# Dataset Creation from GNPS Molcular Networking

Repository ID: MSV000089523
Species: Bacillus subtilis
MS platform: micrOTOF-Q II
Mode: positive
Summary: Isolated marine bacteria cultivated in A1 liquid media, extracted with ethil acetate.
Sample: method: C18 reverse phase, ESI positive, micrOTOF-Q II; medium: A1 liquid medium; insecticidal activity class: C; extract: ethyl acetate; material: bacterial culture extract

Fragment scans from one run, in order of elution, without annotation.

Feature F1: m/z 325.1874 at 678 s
325.190, 100
323.178, 16
307.185, 7
115.062, 6
308.182, 5
117.087, 4
182.085, 4
91.046, 4
289.172, 4
103.052, 3
306.144, 3
144.043, 3
105.069, 3
270.157, 3
273.163, 2
133.084, 2
279.199, 2
280.116, 2
122.057, 2
184.086, 2
283.066, 2
155.087, 2

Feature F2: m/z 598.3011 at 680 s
598.299, 100
596.234, 13
125.000, 9
338.096, 6
315.157, 5
339.110, 5
321.219, 5
348.191, 4
478.141, 4
394.154, 4
595.371, 4
311.149, 4
184.084, 4
436.173, 4
327.164, 4
340.126, 3
322.104, 3
122.081, 3
333.146, 3
374.164, 3
551.657, 3
581.247, 3

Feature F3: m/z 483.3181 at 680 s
298.173, 100
465.300, 32
338.204, 30
324.229, 26
299.176, 25
481.174, 19
114.092, 17
356.228, 12
306.211, 11
241.153, 10
447.307, 9
381.151, 9
284.112, 8
120.050, 8
466.267, 7
300.155, 7
339.188, 7
111.086, 7
283.109, 7
279.111, 7
276.222, 7
448.276, 6

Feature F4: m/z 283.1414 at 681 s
96.045, 100
266.089, 83
267.116, 72
131.079, 71
116.053, 66
281.189, 63
105.071, 61
255.096, 61
130.062, 59
182.080, 59
95.014, 58
115.060, 58
263.110, 58
264.126, 52
145.121, 51
110.006, 47
103.056, 46
119.045, 46
265.102, 45
222.072, 43
257.097, 43
128.055, 41

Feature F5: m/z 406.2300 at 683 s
406.230, 100
348.191, 23
300.136, 21
130.071, 11
107.047, 11
279.114, 8
282.124, 7
404.178, 7
390.211, 6
96.044, 5
350.251, 5
301.131, 4
373.143, 4
371.205, 4
345.134, 4
391.176, 4
105.054, 4
304.100, 4
276.163, 4
388.152, 4
91.044, 3
389.261, 3

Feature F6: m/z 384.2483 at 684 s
114.090, 100
366.214, 85
382.214, 70
368.248, 44
325.164, 31
364.165, 29
88.068, 28
348.165, 24
365.146, 23
353.132, 22
128.115, 20
281.096, 19
132.079, 17
270.095, 17
320.225, 17
267.095, 16
341.127, 16
354.100, 16
278.119, 15
334.127, 15
367.246, 15
94.058, 15

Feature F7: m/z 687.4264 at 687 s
414.344, 100
367.201, 82
406.231, 70
343.123, 55
685.210, 54
361.119, 49
285.090, 48
331.105, 47
388.120, 46
415.339, 43
685.333, 41
342.142, 40
345.183, 38
365.148, 38
369.220, 38
434.269, 37
387.231, 35
264.054, 32
353.220, 32
381.177, 32
549.335, 32
668.323, 32

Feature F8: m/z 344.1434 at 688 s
145.027, 100
266.092, 61
342.167, 59
288.107, 55
291.178, 49
107.042, 43
117.041, 43
271.194, 42
298.119, 42
130.064, 41
136.091, 41
158.099, 39
317.106, 39
324.136, 39
132.041, 38
137.064, 38
273.251, 38
327.080, 36
328.170, 34
332.068, 34
280.201, 33
288.281, 32

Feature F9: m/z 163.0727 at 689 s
105.065, 100
91.051, 37
103.057, 33
120.043, 30
123.026, 8

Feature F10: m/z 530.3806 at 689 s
530.382, 100
528.252, 7
511.257, 6
399.128, 5
451.143, 4
512.306, 4
513.237, 4
270.094, 3
398.325, 3
288.071, 3
514.221, 3
405.165, 3
494.157, 3
374.100, 3
338.124, 3
513.345, 2
289.119, 2
267.236, 2
381.167, 2
125.048, 2
110.049, 2
390.142, 2

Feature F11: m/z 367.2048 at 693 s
367.202, 100
365.196, 12
350.201, 7
292.170, 7
347.172, 6
351.144, 6
348.114, 6
110.068, 6
348.241, 6
109.066, 6
324.097, 5
330.248, 5
309.103, 5
350.064, 5
352.139, 5
276.184, 4
302.062, 4
283.133, 4
323.089, 4
268.123, 4
257.186, 4
297.103, 4

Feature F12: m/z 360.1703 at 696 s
360.169, 100
307.197, 13
123.087, 13
137.065, 8
109.086, 8
291.197, 7
332.166, 7
91.049, 7
105.035, 6
115.050, 6
103.052, 5
327.142, 4
298.091, 4
277.105, 4
340.144, 4
342.104, 4
130.072, 3
358.172, 3
290.190, 3
342.240, 3
288.075, 3
157.073, 3

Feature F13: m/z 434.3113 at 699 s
283.200, 100
434.309, 36
135.092, 20
350.256, 18
115.088, 16
284.205, 14
432.285, 7
414.344, 4
136.094, 4

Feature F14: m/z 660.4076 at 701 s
660.406, 100
658.417, 2
98.091, 2
108.041, 2
398.328, 2
414.335, 1
94.059, 1
477.168, 1
286.108, 1
327.075, 1
450.171, 1
369.215, 1
657.373, 1
641.266, 1
409.166, 1
342.094, 1
113.028, 1
389.116, 1
405.183, 1
328.112, 1
367.201, 1
339.131, 1

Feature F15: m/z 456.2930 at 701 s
456.291, 100
454.253, 20
108.049, 15
94.064, 7
326.137, 7
105.074, 7
439.178, 7
374.177, 7
394.149, 7
413.120, 7
113.022, 6
437.251, 6
264.104, 6
318.125, 5
169.103, 5
309.172, 5
336.222, 5
360.112, 5
367.142, 5
304.094, 5
356.127, 5
421.249, 5

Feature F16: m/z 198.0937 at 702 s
128.057, 100
97.001, 53
118.064, 52
111.009, 49
126.040, 42
99.011, 41
110.007, 37
94.060, 33
120.096, 33
112.028, 31
124.992, 31
136.086, 28
123.026, 27
125.120, 27
137.007, 25
98.056, 24
109.098, 24
163.113, 23
91.048, 21
130.070, 21
108.052, 20
153.067, 20

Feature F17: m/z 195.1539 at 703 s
110.005, 100
121.074, 80
124.029, 75
94.060, 69
99.011, 52
109.076, 38
124.999, 38
133.071, 38
122.086, 33
135.094, 28
120.082, 27
91.046, 25
108.083, 23
123.089, 22
136.030, 22
107.054, 21
140.044, 21
168.056, 21
97.998, 21
164.012, 20
139.078, 19
104.047, 18

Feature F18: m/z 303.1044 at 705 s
275.111, 100
126.034, 52
257.104, 52
91.047, 49
258.101, 47
105.066, 46
301.128, 43
259.089, 42
276.126, 40
113.026, 38
117.057, 35
107.042, 31
256.090, 28
301.275, 26
288.115, 25
285.150, 22
268.113, 21
272.116, 21
170.061, 20
269.110, 19
112.056, 19
116.093, 18

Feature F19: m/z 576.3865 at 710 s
576.388, 100
558.370, 15
574.393, 9
574.258, 7
544.366, 6
559.339, 4
561.266, 3
268.097, 3
560.234, 3
514.266, 3
114.094, 2
105.065, 2
574.126, 2
98.094, 2
560.353, 2
412.359, 2
541.258, 2
284.110, 2
327.213, 2
123.075, 2
398.342, 2
361.188, 2

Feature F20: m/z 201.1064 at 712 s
120.040, 100
107.049, 60
103.049, 57
91.049, 54
201.104, 45
115.055, 41
104.047, 32
118.036, 29
132.050, 21
119.056, 19
105.074, 18
129.064, 17
125.076, 17
105.033, 15
131.058, 15
117.052, 12
102.049, 11
155.056, 11
98.071, 10
167.083, 9
147.118, 9
157.068, 9

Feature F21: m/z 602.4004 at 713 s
602.401, 100
542.401, 7
398.343, 6
600.224, 5
585.203, 4
568.252, 4
511.187, 4
130.049, 4
406.121, 4
355.233, 4
316.146, 4
315.181, 3
525.274, 3
283.095, 3
583.265, 3
111.067, 3
282.101, 3
297.148, 3
132.129, 3
417.300, 3
436.110, 3
285.164, 3

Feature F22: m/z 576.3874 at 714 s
576.385, 100
574.384, 10
574.238, 10
541.224, 9
529.247, 8
544.365, 7
558.309, 6
267.105, 6
438.178, 6
467.180, 6
362.155, 6
286.076, 5
339.142, 5
429.166, 5
380.353, 5
295.139, 5
147.025, 5
406.130, 4
109.097, 4
307.175, 4
426.349, 4
448.229, 4

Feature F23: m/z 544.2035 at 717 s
382.155, 100
544.211, 84
383.158, 18
250.113, 10
384.153, 5
398.332, 5
542.312, 5
411.186, 4
524.177, 4
426.135, 4
399.355, 4

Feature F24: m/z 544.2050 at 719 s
382.151, 100
544.204, 92
398.341, 82
383.157, 20
399.343, 16
384.146, 12
250.110, 12
542.341, 9
542.176, 7
134.041, 7
507.278, 6
476.134, 5
98.093, 5
541.293, 5
292.053, 5

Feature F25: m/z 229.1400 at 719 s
107.049, 100
122.081, 64
121.074, 60
123.088, 27
108.054, 9
94.059, 7
95.055, 6
124.094, 5
115.048, 4

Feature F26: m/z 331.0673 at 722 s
313.129, 100
316.059, 94
312.164, 89
107.078, 82
315.226, 76
288.153, 75
283.115, 74
287.100, 73
271.132, 69
314.065, 66
117.050, 61
293.208, 55
255.120, 53
167.140, 52
254.996, 52
299.122, 52
272.158, 51
322.190, 48
143.070, 47
329.224, 47
329.170, 46
111.072, 45

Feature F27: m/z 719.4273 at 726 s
353.251, 100
295.141, 81
371.253, 75
296.141, 58
354.251, 39
298.131, 29
412.213, 22
355.244, 20
717.322, 20
321.178, 17
372.262, 17
120.084, 16
407.277, 14
367.204, 14
368.131, 14
393.210, 13
415.156, 13
583.248, 13
389.269, 13
356.111, 12
408.280, 12
337.253, 12

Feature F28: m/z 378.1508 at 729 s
378.151, 100
343.191, 66
344.172, 30
376.252, 30
358.225, 26
108.045, 26
273.099, 26
286.137, 24
333.139, 24
325.121, 23
159.049, 21
314.142, 20
345.109, 20
285.125, 19
91.047, 19
362.147, 19
376.096, 19
331.109, 18
335.163, 18
110.057, 17
151.121, 17
313.153, 17

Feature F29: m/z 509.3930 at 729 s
509.388, 100
507.331, 22
473.362, 18
507.223, 16
455.362, 13
491.374, 10
416.099, 10
474.394, 8
121.025, 6
375.104, 6
490.185, 6
280.106, 6
337.107, 6
493.213, 6
456.344, 6
463.254, 6
462.284, 5
102.083, 5
489.160, 5
96.074, 5
461.222, 5
494.252, 5

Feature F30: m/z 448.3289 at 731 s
378.151, 100
446.351, 23
379.149, 15
283.197, 13
380.170, 5
412.294, 5

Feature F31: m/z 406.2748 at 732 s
105.069, 100
380.187, 92
278.089, 85
96.046, 64
371.246, 62
370.258, 57
130.067, 54
289.119, 54
390.238, 53
126.055, 53
259.109, 52
106.059, 51
404.197, 50
372.132, 48
348.209, 47
325.087, 47
310.118, 46
340.117, 44
103.063, 42
382.775, 41
251.039, 40
346.120, 39

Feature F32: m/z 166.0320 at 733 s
95.996, 100
105.067, 35
94.991, 28
151.010, 25
123.011, 19
150.063, 11
166.031, 9
107.064, 7
134.091, 7
97.994, 7
97.042, 6
126.071, 6
93.051, 6
123.997, 6
103.048, 5
141.047, 5
152.022, 5
122.065, 4
111.052, 4

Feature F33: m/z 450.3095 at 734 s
450.311, 100
414.335, 50
415.339, 10
98.092, 9
448.237, 5
378.145, 3
416.334, 3
379.161, 3
283.201, 3
432.213, 3
321.159, 3
433.194, 3
307.120, 3
105.064, 2
413.129, 2
345.255, 2
431.265, 2

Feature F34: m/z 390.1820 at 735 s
284.139, 100
285.137, 26
107.043, 20
294.243, 19
117.068, 18
362.225, 16
105.072, 15
327.133, 15
130.069, 14
388.242, 13
306.205, 12
273.133, 12
353.237, 11
131.077, 11
371.326, 10
374.159, 10
122.032, 10
291.184, 9
276.190, 9
280.233, 9
325.250, 9
277.149, 9

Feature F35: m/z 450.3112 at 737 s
450.312, 100
414.335, 45
415.338, 13
432.236, 4
448.290, 4
105.068, 3
416.352, 3
397.291, 2
91.052, 2
269.098, 2
327.113, 2
448.110, 2
263.074, 2
116.063, 2

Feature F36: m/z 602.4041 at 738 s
602.399, 100
398.329, 21
399.350, 6
600.296, 6
568.303, 5
98.091, 5
325.176, 5
569.257, 5
267.089, 5
434.228, 4
342.061, 4
522.234, 4
126.050, 4
282.133, 4
345.172, 4
543.369, 4
287.181, 4
582.152, 4
154.122, 4
283.134, 4
362.192, 4
496.679, 4

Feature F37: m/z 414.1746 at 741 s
414.176, 100
412.310, 15
164.093, 15
91.049, 12
397.175, 5
121.054, 4
98.091, 3
332.148, 3
398.337, 3
396.325, 3
257.115, 3
109.096, 3
123.059, 2
302.123, 2
286.108, 2
317.097, 2
105.057, 2
398.184, 2
120.040, 2
127.050, 2
323.140, 2
387.164, 2

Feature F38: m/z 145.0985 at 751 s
113.028, 100
112.018, 46
114.020, 35
105.062, 31

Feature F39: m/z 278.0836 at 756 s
126.032, 100
108.071, 20
132.044, 20
262.096, 20
101.030, 19
107.049, 19
100.020, 17
109.108, 17
158.028, 16
133.057, 15
112.029, 15
115.092, 15
129.022, 15
262.198, 15
102.015, 14
127.076, 13
129.060, 13
98.004, 12
115.016, 12
266.078, 12
108.994, 12
88.891, 11

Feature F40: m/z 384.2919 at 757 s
117.089, 100
367.271, 83
382.293, 40
368.268, 22
309.217, 18
289.169, 15
297.179, 12
291.219, 11
264.148, 10
365.292, 9
320.039, 9
271.185, 9
327.127, 9
272.129, 8
320.244, 8
127.073, 8
134.072, 8
324.249, 8
338.229, 8
105.065, 8
304.099, 8
175.125, 7

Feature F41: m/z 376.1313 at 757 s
330.178, 100
331.169, 59
374.200, 51
357.108, 46
103.047, 39
359.215, 39
290.117, 38
360.160, 36
356.206, 32
342.181, 30
122.061, 30
313.206, 28
105.072, 27
99.018, 27
286.046, 27
191.131, 26
257.132, 26
254.090, 26
317.087, 26
318.208, 26
338.236, 26
248.066, 25

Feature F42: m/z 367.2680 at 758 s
365.191, 100
323.120, 52
304.228, 45
279.184, 38
309.098, 38
347.205, 35
288.071, 32
350.086, 29
117.082, 29
121.057, 28
112.040, 26
298.186, 24
348.119, 24
265.073, 23
268.110, 23
110.104, 22
148.051, 22
283.108, 22
319.132, 21
160.071, 20
291.173, 20
292.217, 20

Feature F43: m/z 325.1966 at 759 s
323.183, 100
308.220, 86
290.208, 62
307.200, 27
103.048, 22
107.056, 21
309.242, 16
95.084, 15
264.162, 15
291.229, 14
280.132, 14
263.222, 13
108.046, 13
115.055, 13
105.030, 12
117.073, 12
278.211, 12
278.105, 11
279.103, 11
292.148, 11
309.106, 11
113.050, 10

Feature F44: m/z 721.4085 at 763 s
721.409, 100
367.217, 8
719.301, 7
393.202, 6
369.222, 5
467.180, 5
363.146, 5
718.321, 5
475.186, 5
462.240, 4
306.121, 4
465.251, 4
379.211, 4
368.205, 4
704.360, 4
340.177, 3
307.140, 3
349.103, 3
366.202, 3
450.194, 3
288.154, 3
424.310, 3

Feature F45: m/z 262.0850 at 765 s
120.078, 100
260.131, 78
124.037, 68
103.052, 57
134.052, 54
151.068, 53
116.049, 49
130.064, 47
93.058, 46
106.021, 44
108.024, 44
119.064, 44
129.050, 43
133.050, 41
97.109, 40
107.042, 39
113.023, 35
69.893, 34
260.238, 19
121.113, 13
110.099, 12
110.871, 6

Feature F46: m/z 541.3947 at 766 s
541.389, 100
380.331, 67
539.260, 20
523.246, 17
507.251, 9
381.336, 9
368.208, 9
505.226, 9
525.253, 8
405.162, 8
130.033, 7
115.047, 7
526.228, 7
409.140, 6
521.272, 6
94.034, 6
481.312, 6
293.148, 6
98.090, 6
451.178, 5
332.150, 5
421.206, 5

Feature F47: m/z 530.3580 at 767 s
530.353, 100
528.375, 17
122.070, 16
512.350, 7
527.382, 5
279.188, 4
277.171, 4
396.322, 3
98.092, 3
370.180, 3
263.073, 2
412.130, 2
123.074, 2
311.074, 2
495.316, 2
527.221, 2
398.329, 2
420.231, 2
267.168, 2
510.187, 2
496.302, 2
431.237, 2

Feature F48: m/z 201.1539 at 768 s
120.045, 100
119.033, 96
130.066, 78
105.068, 72
131.052, 69
116.047, 67
129.071, 58
103.052, 53
118.040, 49
91.048, 45
104.052, 43
115.041, 38
158.065, 38
106.069, 38
107.045, 36
128.099, 34
142.051, 30
93.054, 27
107.092, 27
144.072, 27
169.084, 27
95.082, 25

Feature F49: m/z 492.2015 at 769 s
277.213, 100
355.146, 88
137.057, 86
490.296, 75
445.159, 62
462.197, 47
396.314, 46
103.056, 46
440.359, 46
490.212, 45
105.068, 42
349.127, 41
473.290, 40
270.140, 40
279.198, 39
311.132, 38
279.103, 38
332.151, 37
256.134, 36
475.251, 35
476.342, 34
474.206, 32

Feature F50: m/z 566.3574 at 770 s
566.358, 100
479.287, 11
548.343, 7
564.305, 5
480.297, 3
477.240, 3
563.342, 3
433.148, 2
280.105, 2
551.228, 2
564.164, 2
293.162, 2
303.152, 2
294.175, 2
481.269, 2
311.078, 2
130.054, 2
358.206, 2
530.322, 2
112.063, 2
263.081, 2
137.057, 2

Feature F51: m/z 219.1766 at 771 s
107.081, 100
97.061, 81
104.053, 81
119.077, 68
131.069, 66
193.195, 49
116.055, 46
109.098, 45
118.057, 45
95.079, 42
91.051, 39
145.070, 37
106.055, 34
117.070, 33
103.051, 32
120.043, 32
129.066, 32
105.077, 31
130.058, 19
180.129, 17
108.063, 15
149.108, 12

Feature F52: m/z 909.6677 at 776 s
399.343, 100
398.340, 70
400.347, 50
401.347, 6

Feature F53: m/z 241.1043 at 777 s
115.053, 100
140.050, 67
116.060, 22
141.053, 18
105.048, 14
113.037, 14
211.149, 14
117.049, 13
106.064, 12
121.103, 12
134.071, 11
145.095, 10
114.032, 9
155.063, 7
117.872, 5

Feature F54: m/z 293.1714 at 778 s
293.171, 100
291.233, 19
274.215, 13
275.169, 12
98.091, 7
246.095, 7
110.052, 7
117.063, 6
278.142, 5
266.204, 5
105.024, 5
291.124, 5
114.912, 4
129.066, 3
176.134, 3
147.071, 3
277.191, 2
115.091, 2
178.038, 1

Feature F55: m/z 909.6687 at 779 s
399.343, 100
398.340, 70
400.346, 45
401.349, 5

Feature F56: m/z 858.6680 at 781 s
399.344, 100
398.343, 92
400.343, 15

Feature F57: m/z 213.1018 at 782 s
115.050, 100
105.038, 68
91.053, 53
118.058, 45
103.056, 39
116.059, 37
104.056, 33
117.122, 33
117.050, 27
102.041, 24
137.132, 24
95.058, 20
154.062, 12
114.906, 10
98.958, 5

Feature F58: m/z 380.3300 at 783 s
380.328, 100
105.071, 12
98.094, 7
94.057, 5
150.124, 4
283.105, 3
160.076, 3
107.090, 3
153.140, 3
270.099, 3
344.003, 3
360.228, 3
311.186, 3
364.167, 2
93.064, 2
114.115, 2
306.119, 2
328.241, 2
378.266, 2
334.149, 2
148.120, 2
154.060, 2

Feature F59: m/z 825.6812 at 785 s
398.342, 100
399.342, 77
400.344, 12

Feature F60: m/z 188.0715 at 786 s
102.043, 100
117.054, 60
129.053, 49
103.047, 25
128.051, 17
160.073, 10
104.054, 10
130.062, 9
91.046, 7
188.068, 6
119.057, 5
